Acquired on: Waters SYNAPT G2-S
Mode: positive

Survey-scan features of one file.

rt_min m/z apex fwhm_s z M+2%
8.29 263.239 2.3e2 11 - -
8.29 136.063 1.9e2 33 - -
8.29 381.113 1.8e2 7 - -
8.32 124.087 4.6e2 17 - -
8.34 151.097 8.0e2 4 - -
8.34 341.267 6.6e2 5 - -
8.34 361.364 3.4e2 10 - -
8.34 187.145 3.3e2 11 - -
8.34 174.090 2.5e2 21 - -
8.34 395.241 1.8e2 12 - -
8.34 335.199 1.8e2 33 - -
8.37 421.225 4.8e2 14 - -
8.37 489.293 3.3e2 8 - -
8.37 187.127 3.0e2 23 - -
8.37 170.097 2.2e2 9 - -
8.38 378.263 9.8e2 5 - -
8.38 341.316 5.9e2 5 - -
8.38 339.157 3.9e2 9 - -
8.38 270.316 3.8e2 8 - -
8.38 365.207 3.5e2 12 - -
8.38 337.235 2.2e2 26 - -
8.38 369.264 1.8e2 17 - -
8.40 385.294 1.1e3 4 - -
8.40 400.342 1.0e3 8 - -
8.40 349.235 5.5e2 12 1 -
8.40 103.076 1.8e2 9 - -
8.40 816.583 1.8e2 5 - -
8.42 380.337 7.7e2 6 - -
8.42 401.266 6.1e2 4 - -
8.42 503.206 5.1e2 4 - -
8.42 195.123 4.7e2 4 - -
8.42 628.428 3.6e2 8 - -
8.42 585.410 2.6e2 13 - -
8.42 346.313 2.5e2 21 - -
8.42 666.390 2.2e2 7 - -
8.42 261.110 2.2e2 49 - -
8.43 540.377 3.6e2 13 - -
8.43 716.482 3.0e2 10 - -
8.43 443.241 1.9e2 7 - -
8.45 429.319 7.3e2 5 - -
8.45 457.364 5.9e2 5 - -
8.45 586.454 5.3e2 4 - -
8.45 672.457 4.3e2 6 - -
8.45 547.233 4.1e2 4 - -
8.45 327.079 2.7e2 9 - -
8.45 457.278 2.5e2 6 - -
8.45 578.341 1.9e2 9 - -
8.47 438.343 1.1e3 3 - -
8.47 371.220 8.0e2 4 - -
8.47 498.400 4.7e2 12 - -
8.47 531.259 4.0e2 4 - -
8.47 423.220 2.9e2 34 - -
8.47 494.564 2.4e2 13 - -
8.47 418.266 2.2e2 16 - -
8.47 561.231 1.9e2 6 - -
8.49 451.362 1.0e3 6 - -
8.49 327.252 7.4e2 5 - -
8.49 473.347 6.9e2 4 - -
8.49 678.483 6.3e2 7 - -
8.49 730.496 6.0e2 5 1 -
8.49 722.506 5.6e2 6 - -
8.49 291.230 5.6e2 11 - -
8.49 766.532 4.5e2 4 - -
8.49 177.113 4.3e2 11 - -
8.49 268.264 2.5e2 16 - -
8.49 281.247 2.4e2 15 - -
8.49 551.631 2.2e2 12 - -
8.49 558.407 1.9e2 8 - -
8.50 642.440 8.5e2 5 - -
8.50 686.467 8.0e2 4 1 -
8.50 283.312 4.9e2 6 - -
8.50 709.414 2.5e2 7 - -
8.50 774.527 2.2e2 13 - -
8.50 273.224 2.1e2 13 - -
8.50 171.119 2.0e2 36 - -
8.50 909.711 1.7e2 5 - -
8.52 269.247 6.8e2 8 - -
8.52 495.390 6.3e2 5 - -
8.52 598.419 5.8e2 4 - -
8.52 255.214 5.0e2 4 - -
8.52 277.217 2.5e2 10 - -
8.52 146.981 2.1e2 29 - -
8.54 402.361 5.4e2 10 - -
8.54 329.190 4.8e2 5 - -
8.54 529.374 4.2e2 10 - -
8.54 533.347 4.2e2 5 - -
8.54 517.375 3.5e2 8 - -
8.54 554.394 3.2e2 7 - -
8.54 291.141 3.1e2 21 - -
8.55 271.155 8.3e2 7 - -
8.55 485.347 6.9e2 5 - -
8.55 227.128 6.9e2 4 - -
8.55 419.277 5.9e2 6 - -
8.55 391.225 5.9e2 6 - -
8.55 173.133 4.4e2 5 - -
8.55 144.983 3.7e2 21 - -
8.55 435.252 3.3e2 6 - -
8.55 485.394 2.9e2 6 - -
8.55 507.326 2.6e2 15 - -
8.55 149.023 2.0e2 11 - -
8.55 118.065 1.7e2 5 - -
8.57 644.495 8.7e2 5 1 -
8.57 561.365 3.5e2 25 - -
8.59 240.269 9.2e2 5 - -
8.59 350.267 5.9e2 10 - -
8.59 506.316 4.4e2 15 - -
8.59 639.396 4.0e2 6 - -
8.59 583.410 2.9e2 10 - -
8.59 119.086 2.0e2 11 - -
8.59 864.589 1.8e2 8 - -
8.59 313.188 1.8e2 10 - -
8.61 595.371 9.3e2 4 - -
8.61 445.264 6.1e2 15 - -
8.61 820.562 3.0e2 5 - -
8.61 301.074 2.9e2 9 - -
8.61 307.261 2.4e2 14 - -
8.61 325.216 2.2e2 9 - -
8.61 113.061 2.1e2 10 - -
8.61 233.077 1.9e2 20 - -
8.63 305.246 1.1e3 34 1 -
8.63 379.225 9.8e2 6 1 -
8.63 309.205 9.0e2 6 - -
8.63 551.346 7.3e2 5 - -
8.63 314.342 6.0e2 6 - -
8.63 171.152 4.3e2 14 - -
8.63 321.327 3.0e2 9 - -
8.63 499.411 2.6e2 12 - -
8.63 516.423 2.2e2 13 - -
8.63 575.242 2.0e2 10 - -
8.63 613.443 1.8e2 6 - -
8.63 148.088 1.6e2 19 - -
8.65 282.279 8.9e2 8 - -
8.65 369.385 8.0e2 5 - -
8.65 427.390 6.7e2 3 - -
8.65 455.333 3.3e2 7 - -
8.65 463.341 2.9e2 9 - -
8.65 688.528 2.7e2 8 - -
8.65 229.142 2.5e2 23 - -
8.65 305.305 2.1e2 9 - -
8.65 818.620 2.0e2 8 - -
8.67 432.818 7.9e2 3 - -
8.67 399.216 6.3e2 10 - -
8.67 315.229 5.3e2 11 - -
8.67 397.267 3.1e2 6 - -
8.67 321.221 2.6e2 18 - -
8.67 536.391 2.5e2 10 - -
8.67 327.079 2.3e2 6 - -
8.67 562.366 2.2e2 9 - -
8.69 820.605 5.3e2 4 1 -
8.69 790.583 4.6e2 8 1 -
8.69 396.213 1.8e2 7 - -
8.70 228.233 1.0e3 4 - -
8.70 776.576 9.5e2 5 - -
8.70 778.575 3.5e2 12 - -
8.70 397.273 2.2e2 27 - -
8.70 383.310 1.9e2 11 - -
8.70 442.391 1.9e2 8 - -
8.70 381.111 1.8e2 19 - -
8.72 328.266 9.8e2 7 - -
8.72 215.126 5.0e2 26 - -
8.72 732.496 3.5e2 9 - -
8.72 351.143 3.1e2 12 - -
8.72 750.499 3.0e2 6 - -
8.72 514.379 2.6e2 4 - -
8.72 492.362 2.2e2 13 - -
8.72 553.433 1.9e2 10 - -
8.74 342.374 7.9e2 3 - -
8.74 279.231 2.5e2 38 - -
8.74 423.222 2.4e2 5 - -
8.74 270.315 2.0e2 15 - -
8.74 327.203 2.0e2 17 - -
8.74 439.246 1.8e2 4 - -
8.74 628.427 1.6e2 6 - -
8.75 372.347 4.6e2 9 - -
8.75 703.538 2.8e2 10 - -
8.75 483.222 2.3e2 11 - -
8.75 228.122 2.1e2 9 - -
8.77 465.379 8.7e2 11 - -
8.77 489.320 7.4e2 5 - -
8.77 489.287 6.2e2 25 - -
8.77 399.310 4.6e2 10 - -
8.77 618.423 4.4e2 4 - -
8.77 394.352 3.6e2 13 - -
8.77 662.450 2.9e2 11 - -
8.77 312.259 2.6e2 13 - -
8.77 423.272 2.2e2 5 - -
8.77 289.272 2.1e2 20 - -
8.77 247.243 1.9e2 12 - -
8.77 577.366 1.9e2 8 - -
8.77 777.553 1.8e2 8 - -
8.77 646.467 1.7e2 7 - -
8.79 239.149 8.8e2 6 - -
8.79 177.113 7.8e2 5 - -
8.79 716.334 6.0e2 5 - -
8.79 355.291 4.4e2 14 - -
8.79 283.176 4.1e2 14 - -
8.79 572.455 3.1e2 5 - -
8.79 791.581 2.8e2 19 - -
8.79 864.691 2.7e2 8 - -
8.79 643.446 1.6e2 11 - -
